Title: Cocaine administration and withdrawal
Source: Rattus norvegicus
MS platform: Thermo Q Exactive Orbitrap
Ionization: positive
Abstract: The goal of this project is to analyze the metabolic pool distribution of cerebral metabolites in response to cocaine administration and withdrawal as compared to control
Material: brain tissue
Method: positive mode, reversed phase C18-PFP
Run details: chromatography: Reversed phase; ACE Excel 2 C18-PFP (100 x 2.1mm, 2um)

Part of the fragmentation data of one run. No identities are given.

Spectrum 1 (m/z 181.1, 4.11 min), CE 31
[134.1 [100%] 133.1 [61%] 135.1 [25%] 149.1 [20%] 132.3 [5%] 162.1 [4%] 163.1 [4%]]

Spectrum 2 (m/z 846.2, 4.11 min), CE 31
[829.4 [100%] 833.6 [91%] 828.1 [88%] 830.3 [74%] 800.5 [68%] 825.2 [67%] 827.4 [67%] 763.9 [67%] 818.7 [66%] 823.8 [56%] 802.3 [50%] 816.1 [48%] 784.4 [48%] 637.4 [47%] 803.3 [47%] 794.7 [44%] 832.1 [43%] 820.3 [42%] 834.7 [40%] 758.6 [40%] 636.6 [40%] 826.4 [40%] 783.5 [39%] 812.6 [38%] 835.7 [38%] 755.3 [37%] 779.4 [35%] 606.1 [35%] 769.8 [33%] 781.3 [32%] 782.0 [31%] 731.8 [30%] 537.9 [30%] 814.5 [29%] 776.0 [29%] 706.9 [27%]]

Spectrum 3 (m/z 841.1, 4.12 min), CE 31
[637.0 [100%] 538.1 [91%] 829.0 [40%] 707.3 [38%] 628.1 [22%] 579.1 [17%] 693.4 [13%] 708.3 [13%] 723.3 [11%] 690.2 [10%] 637.9 [9%] 694.1 [9%] 753.4 [8%] 624.2 [6%] 822.9 [6%] 539.0 [6%] 826.1 [6%] 739.5 [5%] 562.2 [5%] 724.1 [5%] 762.9 [5%] 629.1 [4%] 615.2 [4%] 625.0 [4%] 689.4 [3%] 489.5 [3%] 541.4 [3%] 580.2 [3%] 815.3 [3%] 772.3 [3%] 670.4 [2%] 542.6 [2%] 669.4 [2%]]

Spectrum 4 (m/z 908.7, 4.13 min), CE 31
[840.7 [100%] 834.8 [45%] 637.0 [30%] 795.1 [25%] 537.9 [24%] 738.3 [24%] 707.3 [21%] 739.0 [15%] 538.6 [9%] 693.7 [9%] 579.3 [5%] 723.3 [4%] 624.2 [4%] 670.4 [4%] 708.3 [3%] 840.0 [3%] 690.2 [3%] 898.3 [3%] 671.5 [3%] 739.7 [3%] 542.4 [2%] 706.6 [2%] 523.3 [2%] 489.7 [2%] 637.9 [2%] 628.0 [2%]]

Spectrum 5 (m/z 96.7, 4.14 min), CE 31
[69.1 [100%] 79.1 [78%] 55.2 [47%] 68.0 [22%] 66.0 [17%]]

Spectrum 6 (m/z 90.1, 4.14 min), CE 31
[72.1 [100%] 62.1 [38%] 61.3 [35%] 73.0 [4%] 90.1 [3%] 58.1 [2%] 57.1 [2%]]

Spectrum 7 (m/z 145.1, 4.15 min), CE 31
[85.1 [100%] 127.1 [59%] 86.2 [6%] 99.1 [5%] 103.1 [5%]]

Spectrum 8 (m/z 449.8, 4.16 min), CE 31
[438.3 [100%] 432.4 [2%]]

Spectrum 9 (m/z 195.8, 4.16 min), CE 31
[164.0 [100%] 163.3 [17%] 177.1 [14%] 178.1 [12%] 154.2 [10%] 134.1 [10%] 135.2 [7%] 137.1 [6%] 151.2 [5%] 149.1 [4%] 150.2 [4%] 167.2 [4%] 179.1 [3%] 138.1 [3%] 133.1 [3%] 153.1 [3%] 139.2 [3%] 168.2 [2%] 89.2 [2%]]

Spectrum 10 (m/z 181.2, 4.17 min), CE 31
[134.1 [100%] 133.2 [62%] 135.1 [23%] 149.1 [12%] 132.2 [4%] 162.0 [4%] 163.0 [3%] 160.9 [2%]]

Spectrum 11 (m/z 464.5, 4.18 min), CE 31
[452.9 [100%]]

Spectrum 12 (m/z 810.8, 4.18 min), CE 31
[745.6 [100%] 495.0 [12%] 795.1 [9%] 779.0 [7%] 594.7 [7%] 739.7 [5%] 797.1 [5%] 681.1 [5%] 795.9 [5%] 657.4 [4%] 643.4 [3%] 672.2 [3%] 644.1 [3%] 730.5 [3%] 675.3 [3%] 594.0 [3%] 747.1 [3%] 587.7 [3%] 578.1 [3%] 712.8 [3%] 799.9 [2%] 461.2 [2%] 797.8 [2%] 721.7 [2%] 779.9 [2%] 562.3 [2%]]

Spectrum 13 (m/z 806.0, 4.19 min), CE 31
[762.3 [100%] 631.4 [16%] 724.5 [16%] 634.6 [12%] 707.3 [7%] 577.9 [6%] 574.8 [6%] 764.1 [5%] 756.2 [5%] 512.3 [3%] 745.3 [3%] 752.8 [3%] 744.5 [3%] 578.5 [3%] 789.8 [3%] 761.6 [2%] 683.6 [2%] 760.9 [2%]]

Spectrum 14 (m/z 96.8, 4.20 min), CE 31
[69.1 [100%] 55.2 [66%] 79.2 [55%] 97.2 [20%] 67.2 [15%] 82.3 [10%]]

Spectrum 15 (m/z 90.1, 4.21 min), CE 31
[72.0 [100%] 62.1 [33%] 61.3 [18%] 73.1 [6%] 60.3 [4%]]

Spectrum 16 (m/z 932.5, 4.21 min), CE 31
[864.6 [100%] 738.6 [58%] 637.0 [47%] 858.8 [46%] 707.2 [23%] 537.9 [19%] 865.5 [8%] 794.9 [7%] 538.6 [7%] 660.5 [6%] 759.3 [4%] 579.2 [4%] 693.5 [4%] 912.1 [3%] 708.4 [3%] 909.2 [3%] 670.6 [3%] 831.1 [2%] 899.2 [2%] 795.6 [2%]]

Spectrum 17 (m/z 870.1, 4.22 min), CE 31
[767.1 [100%] 791.7 [22%] 740.3 [21%] 582.5 [15%] 523.4 [14%] 842.6 [13%] 766.4 [13%] 762.1 [12%] 762.9 [11%] 799.6 [9%] 817.2 [9%] 837.2 [8%] 424.4 [8%] 827.2 [7%] 566.2 [7%] 741.2 [7%] 858.9 [7%] 631.8 [7%] 818.3 [7%] 779.0 [6%] 816.3 [6%] 853.6 [5%] 680.5 [5%] 843.7 [5%] 850.6 [5%] 857.4 [5%] 584.0 [5%] 838.6 [5%] 787.0 [5%] 679.5 [5%] 722.2 [5%] 836.6 [5%] 858.2 [4%] 833.7 [4%] 852.4 [4%] 538.1 [4%]]

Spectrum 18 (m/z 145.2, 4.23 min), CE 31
[85.1 [100%] 127.0 [56%] 99.1 [6%] 86.1 [6%] 103.2 [5%]]

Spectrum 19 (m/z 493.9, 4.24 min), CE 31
[482.3 [100%] 273.6 [4%] 305.8 [4%] 335.2 [3%] 251.6 [3%] 320.5 [3%] 229.6 [2%]]

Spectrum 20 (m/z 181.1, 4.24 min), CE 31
[134.1 [100%] 133.2 [64%] 135.1 [18%] 149.0 [14%] 162.0 [4%] 163.0 [4%] 132.1 [3%] 161.0 [2%]]

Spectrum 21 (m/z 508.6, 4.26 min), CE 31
[497.0 [100%] 320.5 [4%] 251.5 [3%] 305.9 [3%] 221.1 [3%] 349.8 [3%] 291.2 [3%] 487.9 [3%] 335.3 [2%] 473.4 [2%] 229.6 [2%] 273.6 [2%]]

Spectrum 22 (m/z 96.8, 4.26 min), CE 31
[69.0 [100%] 55.1 [44%] 79.2 [42%] 67.1 [30%] 57.2 [14%] 97.0 [11%] 68.2 [9%]]

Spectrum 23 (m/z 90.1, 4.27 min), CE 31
[72.0 [100%] 62.1 [42%] 61.3 [25%] 73.2 [6%] 90.1 [3%]]

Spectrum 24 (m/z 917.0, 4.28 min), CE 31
[887.6 [100%] 881.3 [52%] 883.9 [33%] 880.7 [13%] 876.5 [11%] 775.3 [6%] 831.7 [5%] 851.8 [4%] 856.7 [4%] 903.0 [4%] 745.3 [4%] 864.8 [4%] 877.3 [3%] 856.0 [3%] 898.6 [3%] 889.0 [3%] 861.5 [3%] 902.4 [2%] 844.5 [2%] 878.6 [2%]]

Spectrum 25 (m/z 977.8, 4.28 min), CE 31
[932.4 [100%] 959.3 [63%] 960.2 [32%] 940.9 [29%] 764.9 [29%] 926.6 [29%] 934.5 [27%] 933.2 [27%] 894.6 [26%] 951.4 [24%] 885.5 [23%] 884.3 [23%] 947.4 [23%] 939.5 [22%] 896.4 [21%] 958.3 [21%] 962.4 [19%] 899.8 [19%] 928.1 [17%] 955.7 [17%] 728.7 [16%] 966.0 [16%] 921.5 [16%] 840.4 [15%] 950.1 [15%] 938.5 [15%] 876.9 [14%] 909.9 [14%] 965.0 [13%] 819.5 [13%] 557.6 [13%] 948.4 [13%] 949.0 [12%] 526.6 [12%] 377.8 [11%] 745.9 [11%]]

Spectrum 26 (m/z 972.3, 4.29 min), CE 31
[927.2 [100%] 921.3 [91%] 889.8 [78%] 890.8 [57%] 959.5 [57%] 954.9 [53%] 940.8 [50%] 945.4 [47%] 956.8 [47%] 943.2 [42%] 840.0 [42%] 938.8 [35%] 938.0 [34%] 905.4 [33%] 881.7 [33%] 953.6 [31%] 898.2 [31%] 942.0 [30%] 664.3 [30%] 860.7 [29%] 944.6 [26%] 919.1 [24%] 922.1 [24%] 819.7 [23%] 906.3 [23%] 872.3 [22%] 896.2 [22%] 903.6 [20%] 955.6 [20%] 934.9 [20%] 825.0 [20%] 816.1 [20%] 665.0 [20%] 829.8 [19%] 582.3 [19%] 686.8 [18%]]

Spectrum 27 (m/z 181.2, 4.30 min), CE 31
[134.1 [100%] 133.2 [61%] 135.1 [51%] 163.1 [27%] 148.9 [21%] 145.1 [4%] 107.1 [4%] 136.1 [4%] 162.1 [4%] 121.1 [3%] 132.1 [3%] 95.1 [3%] 139.2 [3%] 123.2 [2%] 161.1 [2%] 164.2 [2%]]

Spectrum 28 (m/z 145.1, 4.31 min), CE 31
[85.1 [100%] 127.1 [53%] 86.1 [6%] 103.1 [4%] 99.1 [4%]]

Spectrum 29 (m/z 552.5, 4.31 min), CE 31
[541.0 [100%] 251.8 [8%] 349.9 [8%] 291.2 [7%] 517.5 [6%] 305.9 [6%] 335.1 [6%] 273.7 [6%] 511.3 [6%] 320.6 [5%] 532.1 [5%] 295.6 [5%] 229.6 [5%] 364.4 [4%] 317.5 [4%] 221.1 [4%] 199.3 [3%] 243.0 [3%] 265.0 [3%] 394.0 [3%] 344.0 [3%] 309.1 [3%] 285.7 [3%] 526.3 [2%] 534.7 [2%] 452.5 [2%] 177.2 [2%] 408.3 [2%] 314.8 [2%]]

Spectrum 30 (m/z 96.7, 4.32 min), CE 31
[69.1 [100%] 55.1 [61%] 79.0 [21%] 68.2 [12%] 80.1 [10%] 97.1 [9%]]

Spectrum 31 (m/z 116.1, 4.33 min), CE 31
[70.1 [100%] 84.1 [11%]]

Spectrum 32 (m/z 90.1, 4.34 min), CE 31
[72.1 [100%] 61.9 [68%] 60.5 [8%] 73.1 [5%]]

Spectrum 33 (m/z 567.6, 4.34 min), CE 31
[555.8 [100%] 532.1 [8%] 546.8 [8%] 335.2 [7%] 349.8 [7%] 320.5 [6%] 251.5 [6%] 273.6 [6%] 305.8 [6%] 229.7 [6%] 364.4 [6%] 295.5 [5%] 221.3 [5%] 243.2 [5%] 265.1 [5%] 300.2 [4%] 379.0 [4%] 177.1 [4%] 317.5 [3%] 199.1 [3%] 291.1 [3%] 329.5 [3%] 525.9 [3%] 408.6 [3%] 276.5 [2%] 285.5 [2%] 344.2 [2%] 526.9 [2%] 271.0 [2%] 339.5 [2%] 393.7 [2%] 383.5 [2%] 207.6 [2%] 314.9 [2%]]

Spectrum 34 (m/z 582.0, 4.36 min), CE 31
[570.4 [100%] 561.4 [11%] 364.5 [11%] 251.5 [10%] 320.5 [9%] 273.6 [9%] 546.8 [9%] 349.8 [9%] 295.5 [8%] 243.2 [8%] 221.0 [8%] 306.0 [7%] 379.2 [7%] 229.8 [7%] 335.1 [7%] 291.2 [6%] 300.2 [6%] 285.6 [6%] 317.6 [5%] 265.1 [5%] 276.6 [4%] 339.3 [4%] 564.5 [4%] 314.9 [4%] 270.9 [3%] 199.0 [3%] 207.5 [3%] 540.6 [3%] 256.1 [3%] 309.0 [3%] 344.0 [2%] 437.6 [2%] 177.1 [2%] 555.9 [2%] 471.5 [2%] 541.3 [2%]]

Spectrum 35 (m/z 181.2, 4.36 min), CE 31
[134.1 [100%] 133.2 [61%] 135.1 [30%] 149.0 [22%] 163.1 [6%] 132.3 [4%] 162.0 [4%] 161.0 [3%] 136.2 [3%]]

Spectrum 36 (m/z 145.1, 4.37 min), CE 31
[85.1 [100%] 127.2 [49%] 86.1 [6%] 103.2 [5%] 126.5 [4%] 99.1 [4%]]

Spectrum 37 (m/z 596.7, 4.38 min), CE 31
[585.1 [100%] 320.5 [15%] 561.5 [14%] 305.8 [12%] 273.5 [11%] 335.1 [11%] 576.2 [10%] 251.7 [10%] 295.5 [10%] 349.8 [10%] 221.2 [9%] 243.1 [9%] 229.6 [9%] 364.4 [9%] 265.0 [8%] 555.3 [7%] 291.1 [7%] 285.4 [6%] 317.6 [6%] 199.2 [5%] 379.0 [5%] 353.0 [4%] 300.2 [4%] 270.8 [4%] 408.5 [4%] 274.2 [4%] 393.8 [4%] 496.6 [4%] 540.6 [3%] 177.1 [3%] 344.1 [3%] 546.7 [3%] 207.6 [3%] 329.4 [3%] 314.7 [3%] 511.3 [3%]]

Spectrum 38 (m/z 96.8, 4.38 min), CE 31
[69.2 [100%] 55.1 [48%] 68.4 [38%] 79.3 [22%] 67.2 [12%] 78.0 [11%] 80.0 [3%]]

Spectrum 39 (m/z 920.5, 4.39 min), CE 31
[801.0 [100%] 876.2 [85%] 901.1 [75%] 875.1 [61%] 898.4 [59%] 904.8 [59%] 903.3 [43%] 890.7 [39%] 902.2 [38%] 896.9 [35%] 881.4 [31%] 857.9 [30%] 868.7 [28%] 895.2 [28%] 523.6 [28%] 834.1 [27%] 866.8 [27%] 853.4 [26%] 891.6 [25%] 863.0 [24%] 894.1 [24%] 862.0 [22%] 787.9 [21%] 910.9 [20%] 787.0 [20%] 889.8 [20%] 855.3 [20%] 799.8 [19%] 877.1 [19%] 906.6 [19%] 889.2 [18%] 794.8 [17%] 847.6 [17%] 837.1 [16%] 778.7 [16%] 716.2 [16%]]

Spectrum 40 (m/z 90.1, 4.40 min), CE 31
[72.1 [100%] 61.9 [60%] 61.0 [11%] 73.1 [5%]]
